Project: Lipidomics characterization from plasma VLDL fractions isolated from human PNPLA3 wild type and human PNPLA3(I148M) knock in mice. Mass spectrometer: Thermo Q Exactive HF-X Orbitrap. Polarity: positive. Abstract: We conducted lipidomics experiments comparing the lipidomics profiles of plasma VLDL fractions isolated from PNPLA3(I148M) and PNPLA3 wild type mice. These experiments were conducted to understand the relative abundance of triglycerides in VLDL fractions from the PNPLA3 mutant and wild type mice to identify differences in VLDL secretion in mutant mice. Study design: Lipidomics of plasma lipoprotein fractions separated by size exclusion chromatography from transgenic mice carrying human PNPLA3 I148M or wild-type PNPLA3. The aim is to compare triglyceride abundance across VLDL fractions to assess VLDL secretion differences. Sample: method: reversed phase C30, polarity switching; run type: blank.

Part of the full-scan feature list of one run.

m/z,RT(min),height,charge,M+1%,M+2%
790.7880,21.95,3.9e5,-,-,-
1064.1127,21.95,3.9e5,-,-,-
577.5475,21.95,3.7e5,-,-,-
279.0932,21.95,3.6e5,-,-,-
475.4623,21.95,3.2e5,-,-,-
883.8934,21.98,4.1e5,-,-,-
363.3103,21.98,3.7e5,-,-,-
417.4452,21.98,3.4e5,-,-,-
762.7569,21.99,5.1e5,-,-,-
300.2013,21.99,4.4e5,-,-,-
770.6922,21.99,4.0e5,-,-,-
1000.9013,21.99,3.8e5,-,-,-
983.0419,21.99,3.8e5,-,-,-
1288.9438,22.01,5.3e5,-,-,-
680.6730,22.01,5.0e5,-,-,-
791.6894,22.01,5.0e5,-,-,-
1140.1371,22.01,4.2e5,-,-,-
773.7302,22.01,4.2e5,-,-,-
407.4247,22.01,4.1e5,-,-,-
686.6542,22.01,3.4e5,-,-,-
1152.1691,22.02,4.6e5,-,-,-
607.5846,22.04,4.5e5,-,-,-
297.1216,22.04,3.6e5,-,-,-
725.6879,22.04,3.4e5,-,-,-
496.4208,22.05,5.0e5,-,-,-
1015.9891,22.05,3.6e5,-,-,-
273.1668,22.07,4.7e5,-,-,-
226.1912,22.07,4.1e5,-,-,-
283.1753,22.07,4.0e5,-,-,-
1011.0032,22.07,3.8e5,-,-,-
948.9693,22.07,3.8e5,-,-,-
686.6997,22.08,5.6e5,-,-,-
246.1276,22.08,4.8e5,-,-,-
494.4770,22.08,4.7e5,-,-,-
736.7369,22.08,4.6e5,-,-,-
1079.1032,22.08,4.0e5,-,-,-
209.1014,22.09,4.8e5,-,-,-
743.7384,22.09,4.5e5,-,-,-
708.7048,22.11,4.9e5,-,-,-
1058.0503,22.11,4.8e5,-,-,-
